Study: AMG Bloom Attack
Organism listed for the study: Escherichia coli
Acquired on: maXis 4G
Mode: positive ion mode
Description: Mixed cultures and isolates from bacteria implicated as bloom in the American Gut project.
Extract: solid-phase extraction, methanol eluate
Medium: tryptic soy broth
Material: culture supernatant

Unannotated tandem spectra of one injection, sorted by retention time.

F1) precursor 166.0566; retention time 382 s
{"peaks": [[84.9257, 3.6], [91.0344, 9.9], [108.0360, 7.0], [120.9429, 11.3], [122.0578, 7.9], [123.0401, 6.6], [124.0571, 50.7], [125.0403, 8.3], [139.0491, 5.6], [145.9267, 10.3], [146.9122, 9.3], [147.0539, 6.6], [161.9679, 4.3], [166.0577, 100.0]]}

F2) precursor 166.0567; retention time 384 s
{"peaks": [[97.0508, 9.6], [107.0357, 16.1], [109.0502, 11.7], [116.9431, 9.3], [120.0528, 6.9], [124.0118, 13.4], [124.0564, 86.2], [125.0376, 8.9], [125.0557, 13.7], [126.0427, 5.5], [142.9326, 9.6], [143.9372, 4.1], [148.0399, 13.1], [150.0027, 12.0], [166.0573, 100.0]]}

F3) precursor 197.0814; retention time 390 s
{"peaks": [[98.0312, 5.8], [108.0545, 6.9], [113.0854, 7.8], [115.9877, 4.7], [124.0489, 7.8], [124.0824, 11.9], [124.9868, 4.7], [132.0350, 7.2], [136.0530, 5.8], [140.9140, 5.8], [142.9289, 5.8], [151.0483, 9.1], [153.0321, 7.2], [154.0076, 5.5], [154.0331, 11.1], [155.0271, 5.5], [170.0860, 7.5], [197.0811, 100.0]]}

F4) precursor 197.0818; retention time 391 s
{"peaks": [[98.0326, 8.0], [124.0851, 11.3], [135.0547, 8.5], [141.1058, 5.9], [143.9384, 8.5], [154.0154, 6.7], [154.0370, 12.3], [169.0880, 4.9], [170.1007, 9.8], [173.0218, 12.9], [175.9716, 6.7], [182.9371, 5.7], [190.9430, 5.9], [197.0807, 100.0]]}

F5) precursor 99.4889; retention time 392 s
{"peaks": [[87.9834, 44.5], [88.0596, 9.4], [92.9252, 5.8], [96.9867, 100.0], [97.0067, 7.1], [97.9825, 16.5]]}

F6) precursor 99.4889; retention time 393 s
{"peaks": [[87.9832, 28.0], [96.9857, 100.0], [97.9876, 15.1]]}

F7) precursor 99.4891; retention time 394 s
{"peaks": [[87.9842, 27.1], [96.9865, 100.0], [97.9877, 23.5]]}

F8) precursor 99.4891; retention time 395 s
{"peaks": [[74.9210, 8.4], [87.9844, 57.1], [88.9817, 11.6], [96.9867, 100.0], [97.9842, 14.2]]}

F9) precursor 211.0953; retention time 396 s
{"peaks": [[81.0194, 5.9], [86.0763, 15.6], [98.0356, 4.5], [114.0682, 3.7], [127.0567, 4.8], [138.0998, 9.6], [141.0190, 2.1], [155.1184, 5.1], [165.1001, 4.5], [166.9146, 1.5], [168.0276, 4.0], [183.1082, 14.7], [211.0967, 100.0]]}

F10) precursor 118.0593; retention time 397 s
{"peaks": [[76.9149, 11.7], [94.9123, 2.7], [96.9863, 4.3], [104.9143, 4.5], [112.9248, 5.8], [118.0599, 100.0]]}

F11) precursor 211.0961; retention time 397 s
{"peaks": [[80.0313, 3.8], [86.0766, 15.1], [87.0776, 2.8], [97.0784, 3.2], [110.0362, 2.4], [113.0444, 2.2], [114.0630, 3.3], [119.0179, 1.9], [137.9513, 2.4], [138.0979, 5.4], [147.0439, 3.3], [150.0543, 1.9], [154.0370, 4.8], [165.0974, 1.9], [167.0127, 2.4], [168.0432, 3.4], [169.0569, 2.9], [175.0585, 2.4], [183.1009, 4.4], [192.0715, 2.0], [195.0773, 2.8], [211.0961, 100.0]]}

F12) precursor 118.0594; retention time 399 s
{"peaks": [[76.9154, 18.9], [93.9436, 3.6], [94.9218, 6.6], [96.9859, 6.5], [104.9205, 5.0], [105.9960, 8.7], [118.0594, 100.0]]}

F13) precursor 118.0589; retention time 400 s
{"peaks": [[74.9179, 7.1], [76.9142, 18.2], [87.9869, 15.9], [92.9292, 3.7], [94.9022, 3.7], [94.9213, 12.7], [114.9533, 5.5], [118.0600, 100.0]]}

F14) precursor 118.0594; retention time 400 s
{"peaks": [[76.9169, 4.8], [94.9210, 14.7], [96.9857, 7.9], [104.9153, 7.9], [106.0103, 5.7], [118.0587, 100.0]]}

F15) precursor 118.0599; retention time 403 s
{"peaks": [[76.9144, 20.3], [93.9364, 4.0], [94.9212, 14.9], [118.0594, 100.0]]}

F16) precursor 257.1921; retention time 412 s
{"peaks": [[83.0670, 20.0], [85.0822, 100.0], [86.0775, 26.1], [89.0403, 20.9], [95.0652, 36.5], [96.9944, 18.3], [97.0836, 26.1], [101.0371, 23.5], [102.9292, 20.0], [103.0540, 26.1], [109.0792, 17.4], [115.0635, 33.9], [123.0907, 21.7], [139.0791, 20.9], [144.0708, 26.1], [153.0939, 17.4], [171.9444, 20.9], [173.9480, 35.6], [189.0331, 24.3], [210.8702, 23.5], [233.8467, 38.3], [245.0663, 18.3]]}

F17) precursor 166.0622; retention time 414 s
{"peaks": [[84.9423, 5.6], [97.0455, 6.6], [102.9361, 3.5], [103.0319, 5.4], [107.0347, 6.8], [108.0463, 5.6], [109.0403, 4.5], [118.9368, 4.7], [120.0209, 3.3], [122.0570, 3.9], [123.0636, 10.5], [124.0603, 100.0], [125.0407, 4.3], [139.0542, 7.6], [139.0866, 8.5], [139.1059, 4.3], [148.0471, 3.9], [166.0661, 90.3]]}

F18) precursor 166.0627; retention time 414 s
{"peaks": [[83.9121, 5.1], [96.0618, 5.4], [99.0209, 6.3], [120.0608, 5.7], [124.0609, 65.2], [125.0447, 8.5], [125.0632, 4.4], [138.0677, 9.8], [139.0553, 5.4], [149.0371, 3.8], [149.0569, 13.3], [166.0599, 100.0]]}

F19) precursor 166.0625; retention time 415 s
{"peaks": [[102.9278, 4.5], [102.9511, 5.5], [123.0510, 8.1], [124.0170, 6.1], [124.0415, 4.5], [124.0622, 48.1], [125.0608, 24.4], [127.1351, 3.3], [148.0510, 4.3], [150.0769, 4.3], [158.9423, 6.1], [166.0624, 100.0]]}

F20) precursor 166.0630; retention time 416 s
{"peaks": [[84.9408, 5.7], [107.0319, 5.0], [120.0542, 5.5], [121.0551, 6.5], [122.0444, 8.5], [124.0603, 100.0], [125.0674, 4.5], [136.0558, 6.2], [139.0949, 12.7], [143.9661, 3.5], [148.0490, 4.7], [149.0753, 6.0], [166.0632, 93.5]]}

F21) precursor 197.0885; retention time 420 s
{"peaks": [[81.0479, 7.4], [86.9274, 3.7], [97.0781, 7.1], [98.0398, 15.0], [121.0620, 8.9], [124.0839, 10.7], [125.0496, 5.8], [137.1017, 7.1], [139.1035, 5.5], [141.0930, 8.6], [141.1102, 9.2], [153.0247, 4.3], [154.0414, 6.1], [155.0465, 12.0], [174.8961, 4.9], [180.0656, 8.6], [181.0430, 11.4], [195.0679, 5.2], [197.0900, 100.0]]}

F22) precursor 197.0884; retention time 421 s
{"peaks": [[86.0444, 9.0], [98.0415, 7.6], [124.0928, 9.7], [127.0639, 5.4], [131.9016, 9.4], [132.9277, 9.0], [139.9113, 7.9], [151.0908, 10.4], [154.0438, 13.7], [155.0529, 10.4], [169.1023, 25.5], [170.0976, 8.3], [178.0679, 7.6], [182.0376, 9.7], [197.0895, 100.0]]}

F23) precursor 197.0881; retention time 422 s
{"peaks": [[82.0552, 7.3], [98.0404, 17.0], [100.0410, 4.2], [124.0966, 9.4], [126.0490, 4.7], [126.9471, 5.2], [137.0776, 6.5], [137.9386, 7.3], [141.1147, 6.8], [151.0918, 5.5], [153.0300, 4.7], [153.0761, 7.3], [154.9379, 7.3], [155.8828, 6.5], [162.0239, 4.2], [168.0518, 6.3], [169.0941, 7.3], [172.9409, 5.8], [179.0701, 3.4], [180.0737, 6.0], [190.8926, 7.1], [197.0878, 100.0]]}

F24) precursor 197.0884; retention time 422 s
{"peaks": [[84.0273, 6.3], [100.0560, 6.3], [105.0470, 6.5], [113.0457, 5.5], [122.0244, 6.5], [124.0740, 5.8], [126.0400, 5.3], [154.0168, 5.0], [154.0417, 10.6], [163.0309, 4.0], [169.1003, 12.1], [172.9435, 5.8], [176.9464, 6.0], [179.0457, 4.3], [182.0466, 7.3], [186.9159, 5.8], [197.0875, 100.0]]}

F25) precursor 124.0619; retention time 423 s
{"peaks": [[79.0328, 1.2], [83.0437, 4.0], [106.0505, 3.6], [107.0238, 1.2], [107.0575, 1.2], [115.9392, 2.1], [120.9416, 1.6], [120.9652, 1.2], [124.0617, 100.0]]}

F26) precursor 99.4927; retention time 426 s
{"peaks": [[74.9226, 10.5], [87.9872, 31.1], [96.9887, 100.0], [97.9922, 22.1]]}

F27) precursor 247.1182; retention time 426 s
{"peaks": [[117.9352, 7.2], [120.0580, 8.9], [124.0221, 14.5], [124.0628, 100.0], [131.0662, 9.9], [135.9485, 10.5], [139.0721, 7.6], [148.0601, 9.9], [149.0597, 6.6], [150.9313, 9.5], [163.0524, 5.9], [165.0699, 4.6], [169.9476, 7.9], [173.0386, 4.3], [190.0647, 5.9], [199.9476, 5.3], [206.0450, 4.3], [208.1080, 6.2], [212.1008, 8.9], [214.8278, 4.3], [222.9379, 9.2], [247.1198, 8.2]]}

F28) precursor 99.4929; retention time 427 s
{"peaks": [[78.9803, 14.6], [87.9863, 59.4], [92.9325, 8.3], [92.9828, 12.0], [96.9920, 100.0], [97.9869, 8.3]]}

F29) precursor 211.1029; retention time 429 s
{"peaks": [[86.0792, 13.8], [94.0481, 4.4], [97.0558, 7.2], [98.0437, 22.6], [125.0442, 5.7], [131.0388, 11.0], [137.0227, 6.6], [140.1197, 7.6], [153.0447, 6.9], [154.0397, 16.4], [164.0752, 5.7], [167.1203, 6.3], [168.1075, 9.4], [170.1637, 6.6], [183.1109, 6.9], [207.1026, 11.0], [211.1002, 100.0]]}

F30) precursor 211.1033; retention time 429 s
{"peaks": [[86.0822, 9.6], [98.0394, 6.4], [99.8526, 3.5], [149.0643, 2.5], [150.0432, 5.5], [151.0551, 3.6], [154.0419, 7.7], [165.0905, 3.1], [166.0807, 4.1], [169.9182, 3.0], [170.1566, 4.4], [183.1168, 7.4], [192.0950, 3.3], [211.1025, 100.0]]}

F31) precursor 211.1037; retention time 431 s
{"peaks": [[86.0795, 15.2], [98.0358, 10.3], [108.0580, 4.9], [110.0348, 2.5], [114.0684, 7.0], [137.0365, 5.7], [138.0347, 3.0], [138.1036, 4.6], [154.0425, 2.5], [169.0738, 2.6], [183.1230, 2.8], [193.1004, 2.5], [194.0461, 2.9], [196.0375, 2.5], [211.1037, 100.0]]}

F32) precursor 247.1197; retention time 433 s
{"peaks": [[88.0581, 9.1], [107.9434, 12.2], [120.0253, 6.2], [124.0310, 5.6], [124.0610, 100.0], [125.0688, 6.6], [148.0602, 5.3], [156.0603, 5.0], [165.0631, 5.9], [176.9704, 14.7], [181.9334, 10.3], [203.0764, 6.9], [206.0804, 5.6], [247.1188, 13.4]]}

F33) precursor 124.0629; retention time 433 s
{"peaks": [[80.0440, 0.8], [83.0462, 2.5], [84.0284, 2.3], [106.0244, 1.1], [106.0544, 2.4], [107.0423, 1.4], [112.9055, 0.8], [115.9437, 1.7], [116.9502, 1.1], [119.9289, 1.6], [124.0631, 100.0]]}

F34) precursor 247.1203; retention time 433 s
{"peaks": [[120.0532, 9.5], [121.0620, 10.4], [122.0590, 10.4], [124.0639, 100.0], [125.0653, 26.5], [133.0410, 10.0], [135.1033, 8.1], [153.9381, 10.9], [155.0609, 23.2], [165.9342, 10.4], [181.0930, 10.9], [189.0798, 10.9], [200.9471, 11.4], [201.9407, 9.5], [228.9717, 8.1], [230.0705, 18.5]]}

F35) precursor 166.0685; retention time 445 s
{"peaks": [[107.0417, 4.7], [107.9814, 3.9], [111.0515, 3.3], [116.9646, 3.9], [123.0696, 4.9], [124.0646, 94.7], [125.0461, 5.3], [125.0704, 13.9], [135.0665, 3.9], [135.9316, 5.5], [140.0467, 4.7], [148.0609, 5.1], [150.0863, 4.9], [155.9657, 4.5], [166.0683, 100.0]]}

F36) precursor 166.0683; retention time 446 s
{"peaks": [[83.0460, 6.5], [84.0677, 9.8], [107.0364, 6.8], [109.0534, 4.3], [120.0621, 11.7], [121.0209, 9.2], [123.0681, 6.5], [124.0656, 70.4], [125.0475, 10.9], [139.0913, 5.4], [148.0537, 4.9], [150.0278, 4.3], [150.0578, 7.3], [166.0665, 100.0]]}

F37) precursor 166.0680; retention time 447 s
{"peaks": [[84.0289, 3.8], [108.0498, 5.6], [120.1553, 8.0], [123.0592, 4.7], [124.0633, 71.3], [124.9921, 5.2], [125.0592, 14.6], [147.0284, 4.7], [148.0238, 7.5], [148.0608, 17.4], [166.0676, 100.0]]}

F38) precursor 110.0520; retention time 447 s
{"peaks": [[87.9890, 26.0], [88.0280, 6.0], [96.9928, 100.0], [97.9745, 8.1], [97.9910, 25.2], [105.9949, 40.3], [106.0753, 2.3], [106.9927, 5.8], [110.0521, 17.9]]}

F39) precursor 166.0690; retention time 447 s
{"peaks": [[84.0280, 4.6], [102.9248, 6.1], [120.0595, 4.0], [124.0334, 8.2], [124.0664, 100.0], [125.0593, 21.3], [138.0788, 5.5], [139.0585, 3.0], [139.0977, 6.3], [148.0623, 6.5], [148.9359, 7.8], [166.0678, 74.0]]}

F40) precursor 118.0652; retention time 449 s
{"peaks": [[76.9213, 15.4], [92.9366, 6.2], [94.9270, 10.5], [95.9470, 6.6], [96.9217, 6.8], [104.9210, 5.5], [112.9353, 5.9], [115.9434, 3.7], [118.0656, 100.0]]}

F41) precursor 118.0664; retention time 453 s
{"peaks": [[76.9322, 4.3], [93.9203, 4.2], [94.9248, 10.3], [112.9363, 2.5], [118.0670, 100.0]]}

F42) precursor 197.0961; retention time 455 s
{"peaks": [[83.0730, 9.7], [99.0461, 9.7], [105.0480, 7.6], [114.0451, 9.0], [124.0539, 6.9], [137.0663, 10.8], [142.1183, 6.9], [154.0485, 9.4], [155.1044, 9.4], [169.1062, 26.7], [176.0339, 6.6], [181.0886, 9.4], [197.0968, 100.0]]}

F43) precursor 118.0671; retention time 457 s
{"peaks": [[76.9199, 10.7], [94.9241, 23.7], [95.9324, 6.3], [112.9344, 12.3], [118.0671, 100.0]]}

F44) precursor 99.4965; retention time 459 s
{"peaks": [[87.9740, 11.2], [87.9895, 42.2], [96.9939, 100.0], [97.0401, 10.8]]}

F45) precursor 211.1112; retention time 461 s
{"peaks": [[86.0815, 17.8], [94.0484, 4.0], [114.0726, 2.6], [125.0537, 5.4], [153.1370, 2.5], [154.0504, 4.0], [155.0636, 3.5], [164.0512, 6.1], [182.0849, 3.1], [211.1114, 100.0]]}

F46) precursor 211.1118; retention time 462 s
{"peaks": [[83.0660, 6.2], [86.0834, 12.7], [98.0474, 16.2], [100.0946, 4.6], [114.0749, 3.7], [151.0645, 5.8], [154.0415, 3.5], [168.0453, 7.9], [169.9329, 6.7], [176.0143, 4.4], [183.1313, 5.6], [211.1101, 100.0]]}

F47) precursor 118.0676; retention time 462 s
{"peaks": [[75.9359, 5.9], [76.9209, 7.6], [92.0273, 3.6], [94.9150, 8.6], [94.9288, 16.1], [112.9375, 6.2], [118.0680, 100.0]]}

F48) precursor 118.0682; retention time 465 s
{"peaks": [[75.9371, 2.6], [76.9167, 4.1], [94.9319, 3.0], [96.9946, 4.6], [105.9225, 5.3], [112.9370, 4.6], [115.9450, 2.3], [118.0673, 100.0]]}

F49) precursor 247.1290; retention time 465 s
{"peaks": [[83.0453, 5.9], [107.9551, 4.5], [115.9465, 8.4], [124.0674, 100.0], [135.9426, 9.8], [136.0746, 10.1], [150.9317, 7.5], [189.0795, 9.2], [204.1276, 7.8], [217.1143, 5.0], [228.0899, 3.4]]}

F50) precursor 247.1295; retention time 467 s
{"peaks": [[97.0609, 9.0], [116.9351, 10.4], [124.0680, 100.0], [135.9541, 7.2], [148.0638, 13.5], [158.9327, 7.2], [165.0733, 8.6], [176.9338, 12.6], [195.8274, 7.7], [202.0742, 10.8], [206.1045, 7.7], [207.0428, 14.9], [247.1310, 13.5]]}

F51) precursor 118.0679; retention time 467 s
{"peaks": [[74.9250, 3.4], [76.9211, 11.1], [94.9257, 3.6], [118.0685, 100.0]]}

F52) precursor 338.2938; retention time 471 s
{"peaks": [[83.0729, 24.7], [84.0680, 13.0], [93.0617, 11.1], [95.0705, 19.9], [97.0871, 30.4], [100.0619, 11.4], [111.0987, 18.4], [114.0776, 14.2], [121.0838, 9.8], [125.0763, 17.4], [128.0905, 14.9], [135.0943, 14.9], [156.1193, 18.7], [183.1557, 12.3], [195.1449, 11.1], [258.8275, 10.4], [280.2582, 14.2], [282.0980, 10.1], [303.2643, 29.1], [321.2668, 44.0], [322.2834, 17.4], [338.2918, 100.0]]}

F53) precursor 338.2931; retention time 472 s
{"peaks": [[83.0705, 23.0], [85.0909, 9.2], [95.0719, 14.1], [97.0509, 13.5], [97.0877, 9.4], [99.1026, 9.0], [109.0834, 9.2], [114.0764, 16.3], [135.0961, 9.4], [139.1264, 8.6], [170.1306, 14.4], [177.1303, 8.6], [191.1548, 8.1], [209.1599, 11.0], [212.1693, 9.2], [223.1703, 7.7], [227.1861, 11.0], [282.2378, 11.0], [296.2526, 14.1], [303.2618, 19.8], [321.2676, 38.4], [338.2935, 100.0]]}

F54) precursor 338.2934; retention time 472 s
{"peaks": [[83.0740, 14.6], [86.0463, 9.9], [97.0846, 10.6], [100.0592, 7.5], [107.0707, 14.0], [109.0833, 8.7], [111.0645, 7.5], [121.0830, 10.6], [125.1136, 12.5], [128.0837, 4.5], [135.0972, 6.1], [142.1035, 7.8], [167.1137, 6.3], [184.1459, 6.9], [184.8684, 4.9], [198.1545, 4.8], [212.1692, 7.6], [226.1837, 8.5], [254.2178, 8.4], [303.2640, 14.0], [321.2726, 25.1], [338.2922, 100.0]]}

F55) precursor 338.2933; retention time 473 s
{"peaks": [[80.9360, 27.3], [84.0726, 12.4], [90.9678, 13.7], [97.0812, 23.1], [99.1008, 15.4], [111.1015, 12.0], [121.0241, 11.1], [135.0988, 21.4], [139.1156, 11.5], [149.1149, 20.1], [153.0962, 12.0], [170.1346, 14.1], [181.1376, 11.5], [184.1423, 26.5], [192.1564, 11.1], [209.1555, 12.0], [254.2128, 15.4], [271.8295, 12.8], [303.2639, 29.5], [311.8108, 14.5], [321.2681, 47.0], [338.2889, 100.0]]}

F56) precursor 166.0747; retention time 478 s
{"peaks": [[83.0490, 3.3], [85.0320, 7.8], [120.0662, 4.1], [123.0739, 3.8], [124.0695, 76.2], [125.0545, 7.5], [125.0700, 8.1], [132.0442, 2.8], [138.0347, 3.0], [147.0677, 2.7], [148.0652, 2.5], [149.0140, 3.1], [149.0440, 3.6], [151.0573, 3.1], [151.0767, 3.4], [153.9196, 5.6], [166.0753, 100.0]]}

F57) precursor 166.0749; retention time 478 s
{"peaks": [[84.0331, 4.4], [107.0470, 6.7], [115.9468, 3.2], [121.0719, 3.9], [124.0707, 84.2], [125.0550, 7.1], [126.0510, 7.4], [147.0652, 7.1], [148.0656, 6.9], [149.0623, 7.4], [149.0943, 2.7], [150.0396, 3.9], [150.0774, 4.4], [166.0729, 100.0]]}

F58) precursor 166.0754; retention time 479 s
{"peaks": [[80.9439, 3.4], [83.0481, 3.4], [84.0428, 3.6], [95.0473, 4.5], [95.0713, 4.5], [97.0617, 3.9], [120.0568, 2.8], [120.0787, 3.0], [123.0685, 3.7], [124.0694, 100.0], [125.0566, 9.6], [125.0737, 8.7], [137.0429, 5.5], [137.1201, 5.5], [139.1016, 2.8], [148.0657, 6.1], [149.0474, 4.9], [149.0906, 4.5], [166.0734, 75.8]]}

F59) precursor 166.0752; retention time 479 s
{"peaks": [[83.0520, 5.2], [84.0300, 7.6], [91.0414, 6.2], [105.0564, 6.7], [107.0421, 4.3], [108.0478, 5.2], [109.0726, 3.6], [119.0690, 4.3], [123.0785, 3.8], [124.0376, 7.1], [124.0703, 89.3], [125.0678, 12.4], [126.0627, 6.7], [148.0700, 15.0], [149.0496, 8.8], [150.0357, 5.2], [166.0733, 100.0]]}

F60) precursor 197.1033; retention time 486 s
{"peaks": [[93.0374, 5.9], [120.0054, 7.0], [121.0468, 9.6], [135.9529, 8.5], [136.0716, 6.6], [137.0811, 8.9], [137.1100, 8.1], [141.1191, 7.0], [150.0948, 7.0], [151.1093, 10.0], [165.0815, 7.0], [197.1026, 100.0]]}
